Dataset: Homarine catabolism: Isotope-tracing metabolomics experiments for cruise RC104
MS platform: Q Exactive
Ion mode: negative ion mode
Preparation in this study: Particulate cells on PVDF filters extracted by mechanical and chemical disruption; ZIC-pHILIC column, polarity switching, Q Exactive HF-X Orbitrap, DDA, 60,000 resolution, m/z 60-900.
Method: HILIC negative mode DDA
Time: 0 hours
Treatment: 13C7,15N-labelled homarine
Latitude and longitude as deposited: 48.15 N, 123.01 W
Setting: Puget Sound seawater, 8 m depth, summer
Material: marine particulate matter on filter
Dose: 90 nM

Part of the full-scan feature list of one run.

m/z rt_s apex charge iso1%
237.1240 1148 1.3e4 - -
61.0171 1149 5.4e4 - -
142.9620 1149 2.6e4 - -
258.9439 1149 2.4e4 - -
263.4019 1149 1.6e4 - -
274.9445 1149 1.6e4 - -
172.0507 1149 1.6e4 - -
283.8797 1149 1.4e4 - -
166.9513 1150 1.3e4 - -
275.9076 1151 1.3e4 - -
176.0568 1151 1.2e4 - -
160.9533 1151 1.2e4 - -
221.1540 1151 1.2e4 - -
273.9249 1151 1.2e4 - -
174.9734 1153 3.2e4 - -
121.0283 1153 2.7e4 - -
61.0255 1153 1.3e4 - -
262.4133 1153 1.3e4 - -
141.0003 1154 6.5e4 - -
264.9104 1154 2.1e4 - -
61.9981 1155 2.5e4 - -
274.9090 1155 2.3e4 - -
227.0572 1155 1.4e4 - -
211.0664 1155 1.4e4 - -
242.4231 1155 1.2e4 - -
184.0065 1157 1.3e4 - -
168.9601 1157 1.2e4 - -
61.0169 1158 4.8e4 - -
61.0165 1158 4.6e4 - -
212.0176 1160 3.2e4 - -
275.8908 1160 1.5e4 - -
96.0441 1160 1.4e4 - -
249.9117 1160 1.2e4 - -
125.0708 1160 1.2e4 - -
135.0346 1160 1.1e4 - -
261.9129 1161 2.2e4 - -
274.9216 1161 1.6e4 - -
117.0908 1161 1.3e4 - -
160.0618 1162 3.1e4 - -
174.0663 1162 2.7e4 - -
280.9053 1162 1.9e4 - -
183.0667 1162 1.9e4 - -
158.0713 1162 1.6e4 - -
304.8861 1162 1.6e4 - -
108.0320 1162 1.2e4 - -
182.0562 1162 1.1e4 - -
61.0171 1164 7.1e4 - -
212.1229 1164 1.8e4 - -
340.9160 1164 1.3e4 - -
211.9117 1165 3.3e4 - -
203.0568 1165 1.2e4 - -
212.1311 1166 3.4e4 - -
356.8937 1166 2.1e4 - -
262.9119 1166 2.0e4 - -
232.9643 1166 1.6e4 - -
206.1623 1166 1.2e4 - -
99.0550 1166 1.2e4 - -
229.9151 1167 1.8e4 - -
112.0503 1167 1.5e4 - -
84.0441 1167 1.4e4 - -
265.9095 1167 1.3e4 - -
284.2674 1167 1.2e4 - -
187.9299 1167 1.2e4 - -
72.0078 1169 1.2e4 - -
177.0408 1169 1.2e4 - -
119.0350 1169 1.2e4 - -
106.0477 1170 1.3e4 - -
61.0360 1171 3.5e4 - -
254.9125 1171 2.1e4 - -
171.1381 1171 2.0e4 - -
131.0814 1171 1.3e4 - -
242.9213 1171 1.3e4 - -
212.8740 1173 4.4e4 - -
211.2791 1173 4.3e4 - -
200.0569 1173 1.9e4 - -
143.0352 1173 1.4e4 - -
182.0561 1173 1.2e4 - -
102.0183 1174 1.2e4 - -
230.9541 1175 1.6e4 - -
293.1756 1175 1.2e4 - -
160.9532 1175 1.1e4 - -
173.1034 1176 6.1e4 - -
198.0778 1176 3.1e4 - -
199.0618 1176 1.8e4 - -
117.0445 1176 1.7e4 - -
168.0768 1176 1.2e4 - -
107.0367 1178 2.9e4 - -
176.0568 1178 1.2e4 - -
156.0404 1178 1.2e4 - -
122.0234 1178 1.2e4 - -
173.0459 1179 3.9e4 - -
262.9012 1179 1.2e4 - -
97.0030 1180 2.0e4 - -
220.9440 1180 1.9e4 - -
168.9600 1180 1.3e4 - -
93.0274 1180 1.3e4 - -
165.0405 1180 1.3e4 - -
137.0708 1180 1.2e4 - -
61.0255 1182 2.2e4 - -
166.9514 1182 1.7e4 - -
274.9216 1182 1.7e4 - -
108.0441 1182 1.6e4 - -
262.9121 1182 1.3e4 - -
192.9754 1182 1.3e4 - -
212.0175 1183 3.7e4 - -
61.1153 1183 1.8e4 - -
177.0408 1184 1.7e4 - -
162.0298 1184 1.6e4 - -
232.0834 1184 1.6e4 - -
149.0345 1184 1.5e4 - -
264.4119 1184 1.5e4 - -
61.0049 1184 1.4e4 - -
243.0995 1184 1.3e4 - -
190.0612 1184 1.2e4 - -
61.0166 1185 7.6e4 - -
116.0241 1185 4.5e4 - -
225.0886 1185 2.0e4 - -
168.0404 1185 1.7e4 - -
115.0289 1185 1.4e4 - -
157.0105 1185 1.4e4 - -
270.0655 1187 2.3e4 - -
212.0253 1187 1.9e4 - -
82.0478 1187 1.4e4 - -
199.1695 1187 1.4e4 - -
314.8809 1187 1.4e4 - -
172.0506 1187 1.3e4 - -
152.0819 1187 1.2e4 - -
141.0003 1188 7.0e4 - -
208.9491 1188 4.0e4 - -
264.9102 1188 1.7e4 - -
131.9968 1188 1.3e4 - -
230.9668 1189 3.3e4 - -
212.1323 1189 3.3e4 - -
273.9249 1189 1.3e4 - -
61.1149 1191 8.1e4 - -
211.2782 1191 3.7e4 - -
180.9572 1191 3.6e4 - -
235.1208 1191 1.4e4 - -
102.9874 1192 1.3e4 - -
242.4232 1193 1.3e4 - -
237.1239 1193 1.3e4 - -
222.9142 1195 1.5e4 - -
187.9297 1195 1.2e4 - -
61.0364 1196 2.6e4 - -
220.9158 1196 1.8e4 - -
111.0187 1197 6.8e4 - -
93.0444 1197 1.6e4 - -
211.7863 1197 1.3e4 - -
203.0569 1197 1.2e4 - -
212.0176 1202 3.4e4 - -
256.2360 1202 2.1e4 - -
230.1042 1202 1.5e4 - -
61.1149 1203 8.0e4 - -
121.0281 1203 3.1e4 - -
248.9650 1203 1.9e4 - -
125.0708 1203 1.6e4 - -
172.0700 1203 1.4e4 - -
160.9484 1203 1.2e4 - -
61.0164 1205 6.2e4 - -
264.4121 1205 1.8e4 - -
165.0183 1205 1.4e4 - -
199.9375 1205 1.3e4 - -
267.9023 1205 1.3e4 - -
188.9535 1206 4.9e4 - -
176.0569 1206 2.2e4 - -
288.9577 1206 2.1e4 - -
157.0106 1206 2.0e4 - -
73.0156 1206 2.0e4 - -
123.0300 1206 1.3e4 - -
340.9161 1206 1.3e4 - -
96.9835 1206 1.2e4 - -
304.8863 1207 2.2e4 - -
356.8937 1207 1.5e4 - -
164.0568 1207 1.4e4 - -
126.0184 1207 1.4e4 - -
121.0281 1208 3.0e4 - -
216.0763 1208 1.2e4 - -
250.9219 1211 1.8e4 - -
212.9274 1211 1.2e4 - -
61.0360 1212 3.9e4 - -
61.0257 1212 1.9e4 - -
235.1208 1212 1.4e4 - -
61.0049 1212 1.3e4 - -
134.9850 1214 1.7e4 - -
121.0031 1214 1.2e4 - -
253.9239 1214 1.1e4 - -
150.9583 1216 4.5e4 - -
93.0000 1216 1.2e4 - -
92.9742 1216 1.2e4 - -
72.9918 1216 1.1e4 - -
225.0887 1218 1.8e4 - -
164.0648 1218 1.7e4 - -
116.0241 1219 6.0e4 - -
211.2790 1219 4.4e4 - -
127.0501 1219 3.9e4 - -
107.0367 1219 3.3e4 - -
264.9104 1219 2.3e4 - -
194.9692 1219 1.7e4 - -
167.0565 1219 1.7e4 - -
298.9029 1219 1.3e4 - -
200.9530 1219 1.2e4 - -
61.9980 1220 2.9e4 - -
151.0695 1220 1.2e4 - -
199.1695 1221 1.2e4 - -
172.0507 1223 1.6e4 - -
136.0140 1223 1.6e4 - -
192.0771 1223 1.4e4 - -
153.0659 1223 1.4e4 - -
217.0723 1224 1.5e4 - -
219.0882 1224 1.3e4 - -
108.0320 1224 1.2e4 - -
61.0171 1225 7.4e4 - -
117.0908 1225 1.4e4 - -
139.0137 1225 1.2e4 - -
144.0192 1225 1.2e4 - -
61.0017 1227 2.1e4 - -
326.8751 1227 1.5e4 - -
222.9142 1227 1.4e4 - -
110.0711 1227 1.3e4 - -
158.0713 1228 2.1e4 - -
168.0768 1228 1.8e4 - -
82.0478 1228 1.6e4 - -
165.0407 1228 1.5e4 - -
232.9237 1228 1.5e4 - -
209.0673 1228 1.4e4 - -
274.9445 1228 1.3e4 - -
123.0663 1228 1.2e4 - -
178.0724 1228 1.2e4 - -
147.0301 1229 3.0e4 - -
280.9052 1229 2.0e4 - -
160.0618 1231 2.9e4 - -
143.0352 1231 2.0e4 - -
230.9541 1231 1.8e4 - -
96.0315 1231 1.3e4 - -
126.0661 1231 1.1e4 - -
242.9214 1232 1.8e4 - -
195.9467 1232 1.8e4 - -
212.0257 1232 1.5e4 - -
316.9011 1234 1.7e4 - -
187.9299 1234 1.6e4 - -
297.3979 1234 1.5e4 - -
157.0103 1234 1.4e4 - -
229.0839 1234 1.4e4 - -
324.8823 1234 1.2e4 - -
212.1323 1235 3.3e4 - -
168.9601 1235 1.3e4 - -
121.0031 1235 1.3e4 - -
340.9161 1237 1.6e4 - -
199.9563 1237 1.2e4 - -
200.9529 1238 1.2e4 - -
94.0033 1240 4.7e4 - -
182.0562 1240 2.1e4 - -
119.0350 1240 2.1e4 - -
253.9023 1240 1.7e4 - -
155.0352 1240 1.2e4 - -
114.9850 1241 2.3e4 - -
210.0776 1241 2.1e4 - -
271.9004 1241 2.1e4 - -
106.0478 1241 1.7e4 - -
181.0721 1241 1.2e4 - -
356.8939 1241 1.2e4 - -
61.0184 1242 5.6e4 - -
264.4121 1242 1.8e4 - -
190.0613 1244 1.9e4 - -
217.0723 1244 1.7e4 - -
61.0091 1244 1.1e4 - -
211.2790 1245 4.5e4 - -
138.9132 1245 2.3e4 - -
228.0694 1245 1.9e4 - -
61.9980 1245 1.3e4 - -
157.0107 1245 1.2e4 - -
238.9481 1247 3.1e4 - -
254.9125 1247 1.7e4 - -
212.0174 1248 3.6e4 - -
105.9346 1248 1.7e4 - -
253.9241 1248 1.5e4 - -
76.9867 1249 7.0e4 - -
146.0461 1249 1.6e4 - -
102.0183 1249 1.2e4 - -
168.9601 1249 1.2e4 - -
185.0459 1249 1.2e4 - -
134.9848 1249 1.2e4 - -
121.0280 1250 2.9e4 - -
123.0381 1250 1.6e4 - -
242.9218 1250 1.3e4 - -
212.1232 1251 1.6e4 - -
165.0407 1251 1.6e4 - -
122.9664 1251 1.2e4 - -
117.0908 1251 1.2e4 - -
107.0367 1253 3.9e4 - -
232.0834 1253 2.3e4 - -
109.0030 1253 1.7e4 - -
220.9159 1253 1.5e4 - -
199.0729 1253 1.5e4 - -
356.8937 1253 1.4e4 - -
131.0432 1253 1.4e4 - -
82.0478 1253 1.4e4 - -
119.0431 1253 1.1e4 - -
143.9146 1254 1.1e4 - -
85.0030 1255 2.4e4 - -
146.0964 1257 1.7e4 - -
176.0649 1257 1.4e4 - -
80.0240 1258 1.3e4 - -
112.0026 1259 1.5e4 - -
264.9103 1261 2.0e4 - -
225.0886 1261 1.9e4 - -
271.9005 1261 1.7e4 - -
275.4092 1261 1.7e4 - -
61.1149 1262 7.9e4 - -
61.0167 1262 7.2e4 - -
245.9134 1262 1.8e4 - -
254.9125 1262 1.6e4 - -
164.0649 1262 1.4e4 - -
232.9237 1262 1.3e4 - -
263.9114 1263 2.7e4 - -
121.0281 1263 2.7e4 - -
157.0106 1263 2.1e4 - -
274.9088 1263 1.8e4 - -
250.9627 1263 1.3e4 - -
274.9217 1263 1.2e4 - -
71.0125 1263 1.2e4 - -
61.0031 1264 1.4e4 - -
139.0613 1264 1.3e4 - -
209.0672 1264 1.2e4 - -
340.9160 1264 1.1e4 - -
160.9532 1265 1.8e4 - -
123.9008 1265 1.4e4 - -
136.9388 1265 1.3e4 - -
121.0031 1265 1.2e4 - -
262.9013 1267 2.5e4 - -
274.9444 1267 1.4e4 - -
211.0618 1267 1.4e4 - -
61.0041 1267 1.2e4 - -
61.0084 1268 1.5e4 - -
205.0724 1270 2.7e4 - -
61.0141 1270 2.1e4 - -
61.0253 1270 1.6e4 - -
164.0648 1270 1.6e4 - -
155.0353 1270 1.4e4 - -
244.0834 1270 1.2e4 - -
120.0190 1271 4.0e4 - -
211.2788 1271 3.3e4 - -
143.0352 1271 1.8e4 - -
112.0503 1271 1.7e4 - -
243.0994 1271 1.7e4 - -
182.0562 1271 1.7e4 - -
169.0509 1271 1.7e4 - -
149.0821 1271 1.6e4 - -
180.0405 1271 1.5e4 - -
163.0695 1271 1.5e4 - -
153.0658 1271 1.4e4 - -
137.0708 1271 1.2e4 - -
234.0991 1271 1.1e4 - -
246.0992 1273 1.9e4 - -
199.0729 1273 1.3e4 - -
98.9477 1274 1.7e4 - -
273.9247 1274 1.5e4 - -
61.0028 1274 1.4e4 - -
199.1695 1274 1.2e4 - -
124.0585 1275 1.7e4 - -
242.4232 1275 1.4e4 - -
212.1318 1276 3.3e4 - -
251.9205 1276 1.8e4 - -
92.9742 1276 1.7e4 - -
220.9158 1276 1.6e4 - -
203.9282 1276 1.6e4 - -
262.4133 1276 1.3e4 - -
123.7045 1276 1.3e4 - -
306.8994 1277 1.6e4 - -
181.0721 1277 1.3e4 - -
290.9552 1277 1.2e4 - -
228.9329 1279 1.8e4 - -
135.0381 1279 1.5e4 - -
211.2789 1280 4.5e4 - -
212.8740 1280 4.1e4 - -
232.9237 1280 1.5e4 - -
264.4119 1281 1.6e4 - -
265.9095 1283 2.0e4 - -
93.0000 1283 1.5e4 - -
319.3863 1283 1.4e4 - -
212.0252 1283 1.4e4 - -
156.9073 1284 3.0e4 - -
280.9052 1284 2.1e4 - -
212.2379 1284 1.9e4 - -
274.9216 1284 1.6e4 - -
326.8748 1284 1.2e4 - -
96.0441 1286 2.0e4 - -
116.9582 1286 1.8e4 - -
133.9435 1286 1.5e4 - -
155.0353 1286 1.5e4 - -
139.0613 1286 1.3e4 - -
108.0271 1286 1.2e4 - -
244.9250 1287 1.4e4 - -
195.9466 1287 1.3e4 - -
178.0724 1287 1.2e4 - -
200.9530 1288 1.5e4 - -
300.9237 1288 1.5e4 - -
151.0502 1290 3.6e4 - -
158.0713 1290 2.1e4 - -
165.0407 1290 1.6e4 - -
